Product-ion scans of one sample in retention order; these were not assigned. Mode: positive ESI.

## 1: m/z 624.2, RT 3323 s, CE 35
data = [(520.3, 4), (551.2, 5), (592.1, 100), (596.3, 5)]

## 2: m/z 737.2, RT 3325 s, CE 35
data = [(207.0, 47), (225.1, 7), (341.0, 4), (351.0, 27), (367.0, 6), (369.1, 100), (420.3, 6), (421.4, 4), (564.9, 5), (575.3, 4), (621.5, 13), (636.8, 4), (669.7, 9), (677.3, 6), (692.6, 14), (700.9, 13), (718.0, 17), (719.2, 26), (737.2, 5)]

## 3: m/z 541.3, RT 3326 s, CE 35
data = [(167.0, 17), (233.5, 11), (239.3, 19), (256.8, 24), (267.2, 10), (275.2, 85), (293.2, 100), (299.5, 15), (339.4, 12), (343.1, 16), (349.8, 11), (361.1, 14), (379.0, 12), (423.2, 11), (483.9, 16), (491.8, 10), (502.7, 15), (509.5, 36), (522.1, 17), (523.3, 65), (524.1, 11), (531.0, 19)]

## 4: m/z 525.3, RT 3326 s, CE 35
data = [(159.0, 5), (185.1, 12), (189.1, 6), (199.3, 9), (212.0, 5), (241.3, 7), (259.2, 100), (261.3, 4), (268.9, 4), (277.2, 12), (301.4, 7), (319.1, 5), (377.3, 7), (427.2, 6), (495.7, 5), (501.8, 5), (507.1, 15)]

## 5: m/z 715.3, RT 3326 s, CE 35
data = [(385.2, 10), (671.2, 100), (683.4, 5), (697.2, 74)]

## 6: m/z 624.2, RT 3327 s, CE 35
data = [(443.2, 5), (551.2, 5), (592.2, 100), (596.3, 5), (606.2, 4)]

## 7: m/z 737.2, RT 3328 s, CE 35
data = [(207.0, 63), (333.2, 5), (350.5, 7), (351.2, 21), (363.2, 6), (369.0, 100), (394.6, 5), (557.1, 5), (574.9, 6), (582.1, 5), (607.6, 7), (644.7, 9), (685.7, 6), (693.0, 10), (700.5, 10), (701.5, 7), (718.1, 24), (719.1, 11)]

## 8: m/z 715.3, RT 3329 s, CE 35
data = [(385.2, 8), (671.3, 100), (697.2, 78)]

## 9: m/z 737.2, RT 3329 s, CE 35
data = [(207.1, 37), (208.0, 11), (351.2, 21), (352.1, 24), (369.1, 75), (370.1, 55), (433.3, 15), (500.6, 15), (518.4, 11), (553.8, 24), (569.8, 20), (575.9, 11), (594.4, 14), (604.5, 11), (679.2, 15), (685.8, 15), (688.3, 12), (693.2, 26), (701.3, 14), (705.3, 11), (720.3, 100), (726.2, 19)]

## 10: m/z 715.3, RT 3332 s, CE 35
data = [(385.2, 6), (671.2, 100), (697.1, 76)]

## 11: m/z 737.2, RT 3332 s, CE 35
data = [(207.1, 64), (297.5, 17), (310.3, 13), (369.2, 100), (370.1, 98), (413.2, 15), (461.1, 23), (489.1, 16), (562.5, 29), (575.6, 18), (590.8, 15), (622.1, 18), (624.4, 13), (650.6, 20), (661.2, 16), (661.9, 19), (692.3, 15), (693.7, 21), (694.4, 27), (703.2, 16), (719.6, 48), (720.4, 28)]

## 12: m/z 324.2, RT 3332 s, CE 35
data = [(268.1, 100)]

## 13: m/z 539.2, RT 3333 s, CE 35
data = [(164.9, 6), (273.2, 18), (291.1, 100), (503.1, 4), (521.1, 7)]

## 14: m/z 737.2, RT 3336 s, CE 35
data = [(207.0, 43), (208.0, 34), (225.0, 9), (273.1, 8), (290.9, 11), (301.4, 8), (338.8, 9), (350.9, 12), (355.3, 9), (369.1, 100), (370.0, 68), (422.0, 16), (439.3, 8), (525.4, 12), (557.0, 12), (583.0, 8), (621.3, 16), (665.2, 12), (693.2, 8), (719.9, 16), (720.5, 14), (725.2, 10)]

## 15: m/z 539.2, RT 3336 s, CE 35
data = [(165.0, 6), (172.9, 4), (273.2, 22), (291.2, 100), (503.0, 6), (521.3, 7)]

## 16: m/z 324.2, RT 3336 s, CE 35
data = [(268.1, 100)]

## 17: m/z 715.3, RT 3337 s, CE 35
data = [(365.2, 5), (385.6, 7), (386.2, 4), (671.2, 37), (672.3, 100), (697.2, 33), (698.3, 89)]

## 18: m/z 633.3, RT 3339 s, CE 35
data = [(460.2, 7), (510.2, 18), (589.2, 5), (601.2, 100)]

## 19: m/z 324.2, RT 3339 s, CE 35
data = [(268.1, 100)]

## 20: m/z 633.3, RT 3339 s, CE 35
data = [(461.3, 5), (511.3, 14), (602.2, 100), (616.4, 5)]

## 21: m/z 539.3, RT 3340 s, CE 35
data = [(173.0, 5), (255.2, 9), (273.1, 14), (291.2, 100), (503.0, 5), (521.2, 8)]

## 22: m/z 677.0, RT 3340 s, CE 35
data = [(202.2, 21), (203.2, 15), (271.3, 16), (333.8, 12), (376.0, 14), (518.2, 29), (522.2, 23), (536.0, 16), (538.5, 19), (553.9, 51), (601.3, 52), (618.1, 16), (625.2, 37), (631.9, 18), (641.3, 25), (644.4, 13), (645.1, 18), (647.5, 22), (650.9, 14), (657.3, 20), (658.7, 100), (659.3, 13)]

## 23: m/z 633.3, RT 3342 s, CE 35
data = [(460.3, 7), (510.1, 19), (601.2, 100)]

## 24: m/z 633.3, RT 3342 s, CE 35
data = [(461.3, 7), (479.2, 4), (510.3, 8), (511.2, 15), (601.7, 21), (602.3, 100)]

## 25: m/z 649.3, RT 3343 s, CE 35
data = [(303.3, 4), (345.0, 4), (347.2, 4), (482.2, 8), (487.2, 6), (494.3, 8), (496.3, 35), (510.3, 5), (512.2, 9), (514.2, 13), (526.0, 61), (526.7, 4), (581.9, 4), (617.3, 100), (631.3, 47)]

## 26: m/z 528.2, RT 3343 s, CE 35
data = [(231.1, 14), (248.7, 100), (249.3, 41), (300.2, 11), (348.2, 7), (349.1, 8), (353.3, 8), (359.1, 6), (366.0, 81), (399.1, 19), (411.0, 92), (451.5, 13), (460.7, 13), (468.2, 7), (474.2, 9), (487.2, 7), (491.9, 12), (498.7, 13), (504.7, 11), (509.8, 45), (513.3, 7), (519.7, 11)]

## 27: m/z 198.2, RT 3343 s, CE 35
data = [(68.8, 53), (71.9, 28), (78.9, 24), (80.9, 51), (82.9, 100), (85.9, 18), (93.0, 48), (94.9, 51), (96.9, 99), (99.9, 32), (107.0, 57), (109.1, 21), (110.9, 36), (114.0, 34), (121.0, 67), (125.0, 35), (127.9, 33), (135.0, 23), (151.9, 19), (163.1, 16), (170.1, 17), (180.1, 46)]

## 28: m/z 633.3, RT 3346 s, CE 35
data = [(460.2, 7), (510.2, 18), (601.2, 100)]

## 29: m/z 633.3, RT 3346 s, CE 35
data = [(461.3, 6), (510.2, 6), (511.2, 17), (601.4, 16), (602.2, 100)]

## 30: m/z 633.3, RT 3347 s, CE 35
data = [(462.4, 5), (511.3, 6), (512.3, 12), (603.1, 100)]

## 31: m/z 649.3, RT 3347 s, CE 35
data = [(305.2, 4), (344.9, 6), (482.3, 5), (494.2, 5), (496.2, 24), (510.2, 7), (512.3, 6), (514.1, 15), (525.6, 6), (526.2, 60), (599.3, 16), (617.3, 100), (631.3, 39)]

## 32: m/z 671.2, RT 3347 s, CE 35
data = [(550.3, 14), (595.4, 5), (639.2, 100)]

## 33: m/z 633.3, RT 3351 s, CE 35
data = [(462.3, 4), (511.2, 5), (512.2, 12), (603.1, 100)]

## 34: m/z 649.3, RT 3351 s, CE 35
data = [(305.0, 4), (313.0, 9), (345.2, 5), (494.0, 5), (496.2, 13), (510.2, 5), (512.1, 7), (514.1, 17), (526.1, 77), (599.2, 24), (617.2, 100), (631.3, 39)]

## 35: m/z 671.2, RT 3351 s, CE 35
data = [(550.3, 13), (639.3, 100)]

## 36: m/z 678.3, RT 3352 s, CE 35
data = [(633.1, 100), (658.2, 13), (660.3, 7)]

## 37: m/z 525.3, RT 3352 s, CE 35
data = [(159.1, 5), (171.0, 6), (173.0, 4), (175.1, 4), (198.9, 4), (201.1, 12), (203.2, 5), (241.1, 8), (259.2, 100), (277.2, 12), (395.2, 4), (489.3, 5), (497.6, 4), (507.3, 19), (508.3, 4)]

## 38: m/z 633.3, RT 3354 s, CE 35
data = [(462.3, 6), (480.3, 5), (511.1, 7), (512.2, 16), (601.4, 4), (602.8, 58), (603.4, 100)]

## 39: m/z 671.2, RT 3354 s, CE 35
data = [(550.3, 18), (639.3, 100)]

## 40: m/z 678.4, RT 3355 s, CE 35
data = [(633.1, 100), (642.5, 5), (658.3, 5), (660.4, 14)]

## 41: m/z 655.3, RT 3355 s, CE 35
data = [(623.2, 100)]

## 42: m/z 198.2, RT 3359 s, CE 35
data = [(66.8, 23), (68.9, 46), (71.9, 21), (78.9, 19), (80.8, 62), (82.9, 91), (85.9, 19), (92.8, 32), (94.9, 51), (96.9, 100), (99.9, 32), (107.0, 53), (108.9, 18), (111.0, 32), (114.0, 37), (120.9, 49), (125.0, 19), (128.0, 28), (135.0, 17), (151.9, 21), (156.0, 15), (180.1, 43)]

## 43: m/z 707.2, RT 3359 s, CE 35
data = [(207.0, 100), (261.2, 11), (277.1, 7), (285.1, 12), (321.0, 14), (339.0, 35), (339.6, 26), (351.2, 23), (431.4, 19), (489.2, 7), (528.9, 14), (591.6, 16), (609.8, 23), (634.1, 9), (643.2, 22), (646.2, 8), (663.4, 7), (673.9, 10), (675.2, 46), (688.4, 52), (689.3, 37), (697.5, 36)]

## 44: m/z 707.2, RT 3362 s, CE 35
data = [(207.0, 100), (321.1, 25), (339.0, 89), (369.0, 23), (408.0, 11), (457.5, 12), (482.3, 12), (488.5, 11), (493.9, 14), (528.5, 14), (545.3, 10), (565.0, 18), (579.1, 16), (602.0, 9), (607.4, 10), (622.7, 16), (666.9, 32), (668.4, 14), (671.2, 11), (686.2, 23), (688.5, 27), (689.5, 14)]

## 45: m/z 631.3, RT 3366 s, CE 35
data = [(464.3, 16), (490.2, 4), (586.7, 6), (587.3, 74), (595.2, 7), (613.2, 100)]

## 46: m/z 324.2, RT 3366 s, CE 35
data = [(268.1, 100)]

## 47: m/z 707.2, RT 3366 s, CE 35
data = [(207.1, 53), (339.2, 67), (368.9, 59), (383.3, 17), (410.9, 32), (503.3, 15), (526.9, 16), (544.9, 42), (583.5, 33), (594.6, 24), (608.4, 15), (609.1, 18), (618.1, 19), (623.0, 37), (627.3, 32), (642.2, 70), (660.8, 35), (670.7, 33), (671.6, 40), (686.5, 17), (688.0, 48), (688.9, 100)]

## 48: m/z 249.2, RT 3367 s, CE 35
data = [(100.8, 6), (115.0, 33), (116.9, 12), (173.0, 100), (175.0, 9), (231.1, 14)]

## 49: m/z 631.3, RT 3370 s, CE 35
data = [(299.2, 4), (464.2, 11), (490.3, 5), (587.3, 64), (613.1, 100)]

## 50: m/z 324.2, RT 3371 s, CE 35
data = [(268.1, 100)]

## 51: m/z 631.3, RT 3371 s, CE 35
data = [(464.2, 4), (465.3, 9), (587.5, 8), (588.3, 54), (614.2, 100)]

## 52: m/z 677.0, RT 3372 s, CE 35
data = [(250.9, 14), (469.1, 11), (511.3, 28), (512.3, 13), (522.1, 17), (527.2, 14), (567.1, 47), (596.6, 11), (597.8, 12), (610.9, 16), (614.5, 24), (615.3, 15), (617.4, 26), (633.4, 18), (640.3, 16), (641.1, 46), (646.3, 13), (658.2, 100), (659.1, 87), (660.3, 13), (661.8, 28), (668.3, 21)]

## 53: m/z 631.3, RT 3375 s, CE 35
data = [(464.3, 8), (587.2, 63), (613.2, 100)]

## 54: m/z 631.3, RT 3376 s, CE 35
data = [(465.2, 8), (588.2, 72), (614.2, 100)]

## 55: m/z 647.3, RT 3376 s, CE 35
data = [(480.3, 24), (524.2, 11), (603.2, 80), (629.2, 100)]

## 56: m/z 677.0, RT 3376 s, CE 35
data = [(273.2, 36), (334.3, 25), (341.0, 23), (413.9, 43), (443.2, 35), (455.2, 20), (530.2, 22), (532.3, 54), (540.0, 20), (602.7, 28), (611.2, 32), (617.7, 52), (618.6, 48), (626.9, 30), (629.5, 37), (630.4, 29), (632.3, 100), (639.9, 69), (654.5, 42), (657.6, 76), (658.4, 78), (659.9, 23)]

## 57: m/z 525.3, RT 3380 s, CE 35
data = [(161.1, 4), (171.0, 5), (175.1, 4), (179.2, 4), (185.1, 5), (199.1, 4), (201.1, 8), (203.3, 4), (241.2, 12), (259.1, 100), (277.1, 11), (507.1, 14)]

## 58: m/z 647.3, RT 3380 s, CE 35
data = [(480.1, 31), (524.1, 10), (603.2, 70), (629.2, 100)]

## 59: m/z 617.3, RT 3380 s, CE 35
data = [(573.2, 100), (599.3, 14)]

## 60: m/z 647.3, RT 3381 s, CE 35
data = [(480.3, 9), (481.2, 19), (525.2, 10), (602.9, 8), (604.2, 79), (630.2, 100)]

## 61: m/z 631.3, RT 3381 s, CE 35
data = [(465.4, 8), (588.2, 71), (614.2, 100)]

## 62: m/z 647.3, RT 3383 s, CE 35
data = [(480.3, 18), (524.1, 8), (603.2, 76), (629.2, 100)]

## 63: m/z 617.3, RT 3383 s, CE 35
data = [(573.2, 100), (598.8, 4), (599.4, 13)]

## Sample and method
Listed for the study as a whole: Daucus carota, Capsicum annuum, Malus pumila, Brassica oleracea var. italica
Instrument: LTQ-FT (Thermo Fisher Scientific)
This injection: organism: Brassica rapa var. pekinensis; isolate: KDRI2022_SE62_KP005; tissue: shoot
Project: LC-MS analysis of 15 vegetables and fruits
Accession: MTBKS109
